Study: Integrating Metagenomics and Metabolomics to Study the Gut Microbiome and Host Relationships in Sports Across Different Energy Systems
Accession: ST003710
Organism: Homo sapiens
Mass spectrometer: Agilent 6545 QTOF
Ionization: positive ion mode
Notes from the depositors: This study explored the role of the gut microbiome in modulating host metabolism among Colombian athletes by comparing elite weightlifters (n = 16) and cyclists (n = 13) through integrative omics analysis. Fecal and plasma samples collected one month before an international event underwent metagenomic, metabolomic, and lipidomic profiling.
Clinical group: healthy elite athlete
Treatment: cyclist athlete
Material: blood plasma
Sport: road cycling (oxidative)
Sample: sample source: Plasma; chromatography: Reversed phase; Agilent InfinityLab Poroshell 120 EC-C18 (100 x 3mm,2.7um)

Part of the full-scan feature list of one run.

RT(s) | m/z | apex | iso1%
757 | 150.050 | 2.1e3 | -
757 | 798.601 | 2.1e3 | -
757 | 385.306 | 2.0e3 | -
757 | 701.558 | 1.9e3 | -
757 | 157.013 | 1.8e3 | -
757 | 715.576 | 1.4e3 | -
758 | 796.618 | 8.9e3 | 46
758 | 772.587 | 8.1e3 | 57
758 | 770.605 | 7.6e3 | 46
758 | 807.579 | 7.0e3 | -
758 | 598.387 | 6.7e3 | 43
758 | 757.622 | 6.4e3 | -
758 | 306.092 | 6.1e3 | -
758 | 792.591 | 6.1e3 | 50
758 | 496.374 | 5.6e3 | 34
758 | 811.668 | 5.5e3 | 68
758 | 834.601 | 5.3e3 | 58
758 | 813.684 | 5.2e3 | 63
758 | 191.143 | 5.1e3 | -
758 | 731.605 | 5.0e3 | 51
758 | 772.618 | 3.9e3 | -
758 | 836.616 | 3.6e3 | 58
758 | 790.573 | 3.5e3 | 47
758 | 506.361 | 3.5e3 | -
758 | 746.571 | 3.3e3 | 40
758 | 302.020 | 3.3e3 | -
758 | 161.096 | 3.2e3 | -
758 | 832.585 | 3.0e3 | -
758 | 689.560 | 3.0e3 | 48
758 | 291.068 | 3.0e3 | -
758 | 734.570 | 2.9e3 | -
758 | 719.572 | 2.6e3 | -
758 | 809.647 | 2.6e3 | -
758 | 165.091 | 2.5e3 | -
758 | 799.669 | 1.9e3 | 51
758 | 730.540 | 1.9e3 | -
758 | 706.540 | 1.7e3 | -
758 | 822.638 | 1.6e3 | -
758 | 221.154 | 1.6e3 | -
758 | 717.591 | 1.5e3 | -
758 | 521.344 | 1.4e3 | -
758 | 820.622 | 1.3e3 | -
759 | 355.286 | 3.9e3 | -
759 | 769.556 | 2.4e3 | 69
759 | 391.284 | 1.7e3 | -
759 | 209.154 | 1.5e3 | -
759 | 315.196 | 1.4e3 | -
760 | 395.277 | 5.6e3 | -
760 | 372.348 | 1.9e3 | -
760 | 568.389 | 1.9e3 | -
760 | 114.092 | 1.3e3 | -
761 | 301.217 | 4.5e3 | -
761 | 149.058 | 3.1e3 | -
761 | 540.424 | 2.5e3 | -
761 | 546.375 | 2.0e3 | 69
761 | 613.453 | 1.7e3 | -
761 | 503.335 | 1.6e3 | -
762 | 524.863 | 1.4e3 | -
762 | 111.117 | 1.4e3 | -
764 | 536.372 | 6.9e3 | -
764 | 524.367 | 4.6e3 | 41
765 | 502.348 | 4.6e3 | 47
765 | 525.400 | 3.3e3 | -
765 | 569.428 | 2.1e3 | -
767 | 385.294 | 4.9e3 | -
767 | 363.311 | 4.4e3 | -
767 | 480.336 | 3.7e3 | 62
767 | 481.373 | 3.7e3 | 40
767 | 487.232 | 3.5e3 | 39
767 | 465.250 | 3.4e3 | 25
767 | 503.206 | 2.7e3 | 30
767 | 380.338 | 1.8e3 | -
767 | 133.101 | 1.7e3 | -
768 | 311.295 | 4.7e3 | -
768 | 471.822 | 3.3e3 | 54
768 | 191.143 | 3.0e3 | -
768 | 89.060 | 2.7e3 | -
768 | 135.080 | 2.4e3 | -
768 | 537.376 | 2.2e3 | -
768 | 93.956 | 2.2e3 | -
768 | 942.637 | 1.6e3 | 61
768 | 255.138 | 1.4e3 | -
768 | 283.224 | 1.4e3 | -
769 | 437.348 | 6.7e3 | 35
769 | 395.278 | 3.9e3 | -
769 | 305.269 | 3.6e3 | -
769 | 355.285 | 2.7e3 | -
769 | 177.112 | 1.5e3 | -
769 | 361.178 | 1.4e3 | -
770 | 410.349 | 9.3e3 | 30
770 | 341.306 | 8.2e3 | 30
770 | 496.376 | 4.5e3 | 22
770 | 898.610 | 4.2e3 | 49
770 | 458.323 | 4.1e3 | 51
770 | 195.122 | 2.2e3 | -
770 | 534.394 | 2.0e3 | 45
770 | 493.835 | 1.6e3 | -
770 | 415.303 | 1.5e3 | -
770 | 227.201 | 1.5e3 | -
770 | 71.086 | 1.4e3 | -
